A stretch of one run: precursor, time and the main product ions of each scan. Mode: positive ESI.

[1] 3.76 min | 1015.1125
121.025 72
126.050 239
129.101 167
138.049 62
144.062 102
167.033 132
168.062 124
179.033 59
186.076 227
204.086 494
215.139 210
226.152 326
232.082 80
256.081 100
274.092 999
275.099 79
292.105 366
343.236 60
366.141 103
753.430 100
820.398 61
921.414 63

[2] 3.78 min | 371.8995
70.061 707
84.076 242
86.092 999
87.094 110
110.067 127
112.084 173
115.084 82
120.077 241
129.100 666
130.102 84
136.073 303
141.102 141
143.116 616
157.133 89
159.089 131
171.112 144
215.138 339
229.152 300
233.130 212
253.167 225
292.168 185
354.209 101

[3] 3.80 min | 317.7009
70.061 22
84.076 351
86.093 47
103.049 76
120.078 999
121.081 81
129.100 155
131.046 31
138.125 39
141.100 75
149.058 40
155.116 49
166.085 191
171.113 29
183.149 154
185.163 23
200.174 42
210.161 40
211.144 21
213.159 35
257.198 60
271.213 61

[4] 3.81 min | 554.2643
86.092 418
102.050 344
110.067 625
120.077 209
136.073 999
181.108 157
185.127 187
201.087 177
209.099 235
247.111 157
266.122 177
289.130 233
306.161 196
337.163 176
337.198 254
365.197 188
417.243 184
435.202 278
436.220 172
488.282 201
493.253 159
548.287 357

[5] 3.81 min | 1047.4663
129.099 134
204.087 57
226.115 76
244.128 85
344.126 145
355.162 56
373.175 66
415.168 98
416.172 57
516.211 67
544.209 138
585.254 101
587.246 57
640.284 71
675.298 235
676.309 106
716.297 107
787.335 110
788.331 61
803.382 66
916.368 122
1047.467 999

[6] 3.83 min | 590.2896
70.060 75
86.091 90
102.051 136
110.068 94
120.078 97
136.073 999
137.078 71
165.054 206
182.080 457
183.149 125
193.097 183
235.110 97
239.110 674
265.119 80
293.112 85
296.134 73
322.152 350
323.151 84
340.162 332
341.163 71
421.221 206
439.231 237

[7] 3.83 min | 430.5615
70.059 75
74.054 66
86.093 68
102.052 72
110.068 999
111.072 65
120.078 577
121.080 58
138.064 92
141.100 197
166.060 60
169.096 296
178.133 163
209.102 82
223.155 485
224.159 74
227.114 410
237.138 57
251.151 382
252.154 86
298.141 135
326.182 77

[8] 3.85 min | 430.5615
70.060 117
86.093 110
102.051 98
110.068 999
111.071 120
120.077 654
121.082 67
129.098 55
138.062 64
141.101 201
169.096 284
178.132 116
209.102 102
223.155 487
224.157 65
227.113 345
228.118 65
251.149 265
252.152 83
275.126 51
298.141 93
326.185 55

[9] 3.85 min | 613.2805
86.092 71
101.067 46
102.051 124
110.069 67
136.073 999
137.077 124
141.065 107
159.074 311
173.091 47
187.070 119
201.085 82
221.093 156
258.110 75
269.127 51
272.126 60
289.135 53
292.129 59
306.162 54
329.145 78
332.128 50
488.284 64
548.287 65

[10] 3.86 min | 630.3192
70.060 89
72.075 65
84.076 73
86.092 92
101.066 63
102.052 68
115.086 54
120.077 81
129.100 260
136.074 999
137.076 139
155.078 55
226.117 99
240.138 51
245.077 59
258.146 56
265.122 106
281.149 117
283.137 84
293.113 69
355.199 62
584.274 89

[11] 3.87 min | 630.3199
70.061 83
86.091 168
118.083 73
119.048 72
127.084 92
129.100 233
136.073 999
137.077 109
147.071 56
155.078 107
187.105 76
217.082 82
226.116 84
237.127 61
245.075 86
265.116 83
281.151 103
283.139 69
328.107 54
421.206 66
566.257 57
584.274 72

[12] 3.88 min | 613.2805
86.091 211
101.068 83
102.049 114
120.076 121
129.100 77
136.073 999
141.063 83
159.073 197
185.164 175
187.072 144
187.107 181
201.085 77
201.121 76
213.158 232
215.140 138
247.103 106
272.162 70
306.162 75
326.242 75
329.148 78
435.201 77
548.285 72

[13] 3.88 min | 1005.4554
86.090 164
213.087 151
284.124 603
286.132 108
314.134 112
355.196 325
383.192 422
384.195 95
438.198 120
456.211 251
474.219 110
515.245 161
532.244 999
533.247 285
534.242 172
535.253 103
633.293 169
739.323 112
757.346 159
856.398 103
857.415 127
1005.461 151

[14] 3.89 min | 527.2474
70.060 50
86.092 189
110.068 84
113.069 50
116.065 64
120.077 176
129.101 104
136.072 62
157.133 50
185.129 52
201.123 135
209.102 45
215.139 45
226.160 65
229.154 69
235.112 47
237.122 113
276.043 999
277.044 120
278.033 46
300.156 50
314.171 72

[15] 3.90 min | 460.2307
70.060 146
72.075 283
84.077 646
86.091 350
101.104 128
110.070 183
118.083 519
129.099 823
130.062 999
141.100 151
152.071 149
159.090 872
160.092 165
171.113 154
187.083 160
187.107 383
198.073 175
200.139 228
201.122 146
229.155 187
233.111 221
368.231 132

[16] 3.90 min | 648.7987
84.038 128
86.092 164
101.067 155
102.051 557
110.067 170
129.063 281
136.073 999
187.067 287
201.088 158
221.091 300
258.109 515
265.118 254
275.103 129
289.137 135
292.130 165
304.129 113
306.158 144
329.153 250
435.197 162
548.285 148
619.325 309
620.319 140

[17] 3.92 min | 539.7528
70.060 287
84.041 255
86.092 160
101.068 107
102.052 126
110.067 287
120.079 272
136.072 247
146.057 243
159.089 256
183.149 131
188.070 999
205.097 190
226.117 262
235.118 762
328.137 162
345.167 507
346.173 108
355.161 140
363.177 263
474.214 111
492.223 138

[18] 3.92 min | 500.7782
70.060 452
84.075 122
86.092 282
110.068 123
113.066 139
120.079 191
129.100 449
136.073 123
157.095 134
159.090 979
160.093 143
167.080 125
173.128 990
185.092 154
197.127 232
201.120 120
215.138 999
272.126 195
298.156 174
315.183 157
400.223 115
486.260 168

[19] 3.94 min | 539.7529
70.060 409
84.040 294
86.092 404
101.067 186
110.069 242
120.077 236
136.073 326
146.056 212
159.090 250
183.148 194
188.070 999
205.093 140
226.118 360
235.121 503
236.121 113
345.167 601
346.171 161
355.165 145
363.179 152
372.188 117
491.237 107
492.227 196

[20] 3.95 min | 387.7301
74.055 153
84.076 230
86.092 460
100.072 103
101.067 207
129.099 999
130.063 175
130.102 107
132.078 85
141.100 363
145.095 996
147.112 92
157.133 104
159.090 754
170.059 157
173.091 201
186.123 395
204.131 109
227.081 117
246.179 200
272.175 132
303.204 275

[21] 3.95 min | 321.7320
72.076 100
84.076 205
86.092 999
87.097 59
110.071 51
129.100 195
130.084 241
131.087 39
143.116 581
144.120 57
147.112 402
171.108 54
185.163 174
199.181 271
200.178 38
213.160 46
225.101 42
227.174 153
228.178 44
246.180 280
247.182 53
285.131 34

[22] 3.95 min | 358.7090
70.060 101
86.092 578
110.069 82
112.082 112
113.068 93
116.066 221
120.078 309
125.070 74
128.102 143
173.126 999
174.132 199
185.103 474
195.112 192
201.121 98
212.136 88
237.133 227
254.161 719
259.153 235
260.164 83
263.138 85
305.162 81
356.205 84

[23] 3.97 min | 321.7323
70.060 24
72.076 75
84.076 41
86.092 999
87.097 60
110.068 56
120.073 36
129.099 133
130.083 177
132.103 23
143.116 335
144.118 36
147.111 187
148.119 24
185.163 132
197.098 43
199.179 224
208.072 41
225.098 90
227.174 109
246.181 120
247.183 31

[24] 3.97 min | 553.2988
72.075 82
86.092 245
102.050 76
110.068 76
113.068 183
116.067 87
120.078 240
129.099 209
147.112 99
155.081 71
166.085 135
201.122 999
202.126 124
218.148 92
229.117 140
229.156 73
289.118 82
297.156 367
306.145 259
325.152 117
468.366 75
496.362 142

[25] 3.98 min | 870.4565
70.061 104
213.087 283
215.138 120
243.133 121
270.110 229
287.135 361
370.174 194
380.158 144
398.168 973
399.169 214
469.240 166
480.212 106
497.238 475
511.253 107
512.253 106
611.303 110
622.281 105
628.332 999
629.338 353
640.296 298
739.363 191
870.454 157

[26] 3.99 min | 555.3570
84.077 505
86.092 999
102.051 366
120.076 288
129.100 839
130.084 587
147.111 922
155.078 302
201.123 316
218.149 659
225.173 339
253.168 241
284.126 594
297.158 571
355.279 236
366.253 268
383.280 281
468.365 444
479.337 263
496.361 794
497.364 279
555.356 382

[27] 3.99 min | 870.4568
186.086 104
213.085 286
215.137 99
231.170 86
243.136 81
270.109 190
287.136 389
370.176 193
380.157 131
398.168 999
399.170 257
469.241 144
480.214 115
497.237 510
498.240 110
610.322 130
611.298 111
628.333 866
629.332 278
640.296 252
739.361 209
870.458 145

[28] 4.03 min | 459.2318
74.055 110
84.040 145
84.076 99
86.092 70
101.066 109
110.068 999
120.077 424
129.100 89
130.083 110
136.073 669
137.075 92
147.111 124
166.060 127
174.090 81
201.123 87
207.123 157
235.119 284
237.124 315
257.139 112
283.145 97
285.137 69
400.164 78

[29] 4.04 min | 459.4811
70.060 102
72.077 67
74.055 110
84.040 113
84.076 115
101.066 94
110.068 999
120.078 401
129.100 70
130.084 103
136.073 656
147.109 96
166.061 113
192.101 70
195.087 95
207.122 94
235.118 240
237.123 269
257.139 89
283.144 73
285.136 90
400.164 83

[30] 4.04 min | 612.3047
72.076 62
84.076 76
86.091 63
110.068 522
120.078 379
129.101 84
130.085 84
136.073 227
159.087 71
166.059 113
193.100 73
207.123 132
235.117 325
237.124 999
238.127 186
246.181 70
257.143 73
265.118 196
266.122 62
285.135 75
400.165 95
589.328 85

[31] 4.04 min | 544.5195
84.040 109
84.076 107
86.093 269
102.051 253
110.068 338
115.082 143
129.100 197
130.061 116
132.077 101
136.073 402
157.132 139
159.090 999
170.059 118
175.117 116
186.122 118
209.102 108
215.139 112
266.124 132
289.131 152
306.162 128
417.248 181
435.204 353

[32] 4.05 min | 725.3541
84.077 68
86.092 115
110.067 247
115.084 179
129.100 237
130.063 115
132.077 118
136.072 162
143.078 104
159.090 999
160.093 131
170.059 96
186.125 80
187.084 77
209.102 88
230.129 107
266.125 110
306.158 68
439.739 69
550.309 100
619.327 133
621.355 73

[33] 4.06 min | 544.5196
84.040 281
84.077 102
86.092 185
102.051 307
110.068 326
115.083 134
129.100 235
130.064 102
132.077 112
136.074 387
157.132 151
159.089 999
201.086 101
251.114 100
266.126 130
269.126 116
289.133 204
304.164 134
306.160 123
417.247 125
435.203 302
488.282 155

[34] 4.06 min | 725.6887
84.077 96
86.092 72
102.052 78
110.067 417
115.084 188
129.099 158
130.063 83
136.073 133
159.090 999
160.092 64
170.059 81
186.123 111
187.088 85
187.110 73
209.103 57
258.114 68
266.119 84
289.133 76
360.184 56
372.208 62
522.311 75
619.326 122

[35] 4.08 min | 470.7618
70.060 53
84.077 32
86.092 158
103.051 40
120.078 999
121.081 95
129.100 64
130.084 44
147.110 86
171.112 76
181.095 74
199.106 54
207.113 99
230.151 40
233.165 163
248.160 164
282.146 65
349.209 87
359.193 37
428.250 38
446.262 180
447.266 48

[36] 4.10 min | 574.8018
70.060 527
84.076 239
86.092 894
99.052 207
120.078 999
129.099 441
145.060 190
157.095 271
166.084 720
185.093 240
201.119 176
239.150 185
279.172 335
307.152 399
342.179 207
349.698 286
363.693 230
370.172 511
406.238 318
429.209 308
498.268 184
516.244 325

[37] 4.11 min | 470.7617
70.060 61
84.076 23
86.092 141
103.051 26
120.078 999
121.081 86
129.099 77
130.083 47
147.110 76
171.111 71
175.106 23
181.097 88
199.108 64
207.112 110
230.150 42
233.164 148
248.160 151
282.145 54
349.207 72
359.193 30
428.252 35
446.261 132

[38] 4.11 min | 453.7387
86.092 740
87.051 246
88.035 265
112.083 210
120.078 999
143.042 255
175.118 366
184.070 348
185.055 485
201.122 327
202.082 592
230.077 657
249.123 394
251.114 248
269.126 283
271.176 397
277.118 267
281.115 251
288.203 306
304.162 481
417.246 536
451.231 890

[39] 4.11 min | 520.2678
84.076 243
86.092 300
110.068 999
115.047 220
120.078 713
129.100 507
131.079 126
143.116 147
157.058 519
171.111 143
175.070 331
181.105 121
203.065 245
209.103 290
223.157 112
237.122 102
251.151 114
260.088 105
322.187 116
343.164 159
351.215 112
379.213 123

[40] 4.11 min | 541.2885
70.060 359
110.068 498
120.078 520
141.100 538
142.102 82
169.096 746
178.133 195
189.122 141
201.086 79
223.155 999
224.157 165
231.113 85
251.151 878
252.152 120
270.146 107
286.176 544
287.181 79
298.140 491
417.209 103
419.241 132
445.211 152
528.247 141

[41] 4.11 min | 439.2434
84.040 105
84.076 126
86.092 380
101.067 145
120.078 621
129.099 149
130.082 197
141.100 110
147.111 171
156.098 190
181.060 126
198.087 146
201.121 999
202.127 109
225.098 191
226.082 187
234.124 232
243.107 219
260.197 119
262.118 120
373.154 101
390.179 163

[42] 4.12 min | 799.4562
86.092 249
185.163 101
187.072 231
187.107 529
213.159 154
215.136 162
258.107 106
272.162 139
288.116 87
288.152 206
296.200 88
300.156 999
301.157 136
314.210 140
399.223 784
400.228 106
401.203 140
413.234 105
500.270 151
512.310 133
613.357 143
614.354 96

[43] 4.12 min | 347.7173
83.055 58
84.040 88
86.092 726
110.068 999
132.099 191
136.068 53
138.063 79
178.131 247
197.130 53
206.129 56
207.113 71
223.155 710
224.159 96
233.141 71
234.125 51
242.152 75
250.167 89
251.150 800
252.152 93
268.178 106
302.164 173
344.172 222

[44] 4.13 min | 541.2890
70.060 383
86.093 97
110.069 447
120.077 563
138.065 104
141.100 573
159.089 88
169.096 771
178.134 202
189.125 124
223.155 999
224.158 112
231.113 89
251.150 784
252.153 141
270.148 101
286.175 464
287.183 94
298.142 411
419.241 122
445.210 148
528.246 117

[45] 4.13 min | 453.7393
86.092 504
87.050 182
88.034 219
102.051 159
112.083 235
120.078 999
143.042 242
166.083 159
175.118 396
184.069 348
185.055 373
201.122 270
230.078 476
233.163 182
249.124 166
269.125 193
271.177 479
288.205 279
304.158 346
417.246 297
451.231 688
452.234 189

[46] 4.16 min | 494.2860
72.076 95
74.055 89
84.078 138
86.092 428
120.079 140
129.100 517
130.062 108
132.079 87
141.099 244
145.096 999
146.098 115
157.133 96
159.090 679
170.058 183
173.091 610
186.123 546
267.183 100
272.177 96
285.193 117
372.206 182
400.221 112
471.276 157

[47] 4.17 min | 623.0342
70.058 68
86.093 137
120.077 73
129.101 74
136.072 89
231.099 75
248.913 80
263.142 75
289.940 142
331.956 256
351.961 126
391.977 67
393.971 279
413.980 140
415.972 172
455.988 301
475.993 283
477.993 505
540.006 999
541.011 115
558.017 401
623.034 937

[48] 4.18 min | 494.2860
74.055 188
84.077 276
86.092 633
101.067 223
120.077 187
127.083 85
129.100 629
141.100 407
145.095 999
159.090 617
160.094 133
170.060 144
173.091 510
186.123 514
187.086 110
215.101 131
232.127 112
267.183 117
272.177 94
285.193 132
355.177 139
471.274 153

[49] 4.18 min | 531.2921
70.060 252
84.038 85
86.093 216
101.066 58
103.052 64
104.051 73
110.069 128
120.078 499
129.099 84
136.073 111
159.092 78
183.122 65
215.140 999
216.142 130
273.170 59
314.147 110
331.169 101
374.206 60
431.234 90
442.205 72
459.230 145
460.231 89

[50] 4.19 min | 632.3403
86.094 80
130.063 109
132.098 117
136.072 58
143.114 61
159.090 273
170.056 203
187.085 172
200.143 117
201.123 87
219.133 135
227.154 126
255.150 239
272.176 999
273.179 214
283.146 73
300.169 176
312.172 62
315.168 124
357.192 60
397.185 58
632.345 90

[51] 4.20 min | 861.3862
70.060 120
86.092 198
95.056 46
112.083 66
115.083 56
120.078 264
130.062 139
132.078 40
136.073 254
141.100 88
159.090 338
160.094 41
191.117 43
850.128 41
850.380 51
850.885 51
854.133 50
854.385 59
854.637 38
856.879 53
857.384 40
861.386 999

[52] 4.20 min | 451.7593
70.060 145
86.092 388
112.084 65
113.069 76
120.078 85
128.104 75
157.097 66
173.127 999
174.128 73
185.101 197
187.118 50
195.110 91
201.121 81
209.138 58
237.134 318
254.161 422
255.161 66
259.155 72
302.171 122
373.234 146
384.204 85
401.230 165

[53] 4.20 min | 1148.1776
204.086 97
606.254 59
1125.849 55
1133.166 109
1133.823 53
1134.165 92
1134.525 67
1141.832 75
1142.161 291
1142.502 269
1142.832 102
1143.163 87
1148.173 999

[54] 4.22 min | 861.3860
70.060 123
84.040 32
86.092 197
112.084 95
115.083 37
120.078 227
130.063 108
136.073 235
141.100 73
159.090 282
191.118 41
850.134 34
850.382 42
850.631 44
854.137 46
854.383 64
854.639 39
854.881 38
856.881 52
857.133 63
857.377 34
861.385 999

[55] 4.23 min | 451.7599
70.060 107
86.092 314
113.068 60
115.084 50
120.077 66
128.106 74
173.127 999
174.131 100
185.101 157
195.112 77
201.121 83
205.117 59
237.135 241
254.162 438
255.162 71
259.157 97
302.172 103
373.235 126
384.203 68
401.230 145
402.233 47
449.240 44

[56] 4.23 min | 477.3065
70.059 96
86.092 958
87.095 159
120.076 78
129.101 105
130.083 77
147.113 139
155.080 345
187.073 94
199.179 954
200.183 180
218.150 279
227.174 333
256.127 163
284.125 999
285.128 127
300.161 82
331.237 109
369.222 164
397.212 332
440.244 79
468.244 105

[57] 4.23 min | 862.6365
70.060 99
86.092 203
112.084 69
115.083 54
120.078 175
130.062 100
136.073 236
141.099 58
159.090 274
850.378 59
850.638 40
853.888 50
854.136 62
854.388 49
854.644 54
854.884 39
856.638 58
856.879 70
857.135 37
860.884 509
861.136 999
862.634 93

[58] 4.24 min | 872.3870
70.060 463
86.092 725
87.096 129
112.084 218
115.083 142
120.078 663
121.083 142
130.064 301
136.073 777
159.090 999
160.092 173
170.057 179
183.147 113
191.116 142
197.095 135
239.104 116
843.375 159
843.629 159
843.880 225
844.123 156
867.877 162
872.383 993

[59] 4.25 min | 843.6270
70.060 110
86.092 260
95.057 50
112.083 52
115.084 49
120.078 295
130.062 120
136.073 250
141.099 77
159.089 310
197.103 40
832.375 60
832.629 52
832.872 49
836.129 38
836.378 50
836.635 40
836.876 50
838.873 44
839.124 49
839.369 41
843.627 999

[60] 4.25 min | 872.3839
70.060 233
86.092 581
95.056 82
112.083 161
113.067 94
115.082 142
120.077 557
130.063 246
136.072 582
141.100 137
159.091 529
170.057 104
843.133 149
843.623 226
843.879 207
844.128 95
861.632 87
867.874 115
868.128 77
868.384 85
868.617 85
872.383 999

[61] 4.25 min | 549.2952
70.061 132
72.075 178
110.067 458
120.078 204
125.069 129
130.062 114
136.073 999
137.077 104
159.090 203
169.096 118
187.144 270
227.115 131
230.111 98
235.144 350
256.144 313
263.140 92
280.144 157
284.140 209
404.227 110
417.718 172
450.247 99
494.273 94

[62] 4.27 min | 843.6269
70.060 115
86.092 217
112.083 89
115.084 42
120.078 256
130.063 131
132.078 50
136.073 192
141.100 87
159.089 313
160.094 43
191.116 46
245.077 53
267.134 42
328.115 46
346.127 51
832.128 43
832.376 58
832.626 42
836.379 54
839.115 63
843.627 999

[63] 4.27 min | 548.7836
70.060 240
72.077 86
86.092 65
110.069 112
120.076 93
125.067 204
136.073 999
137.076 139
159.089 246
230.111 130
235.144 237
236.146 71
256.145 255
284.144 121
305.162 123
322.184 68
386.214 56
404.226 149
417.719 109
418.220 61
433.222 87
450.246 64

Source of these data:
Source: Homo sapiens
Instrument: maXis
Method: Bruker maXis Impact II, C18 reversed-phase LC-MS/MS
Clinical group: cystic fibrosis
Extract: ethyl acetate and methanol
Material: sputum
Project: Longitudinal CF Sputum Samples
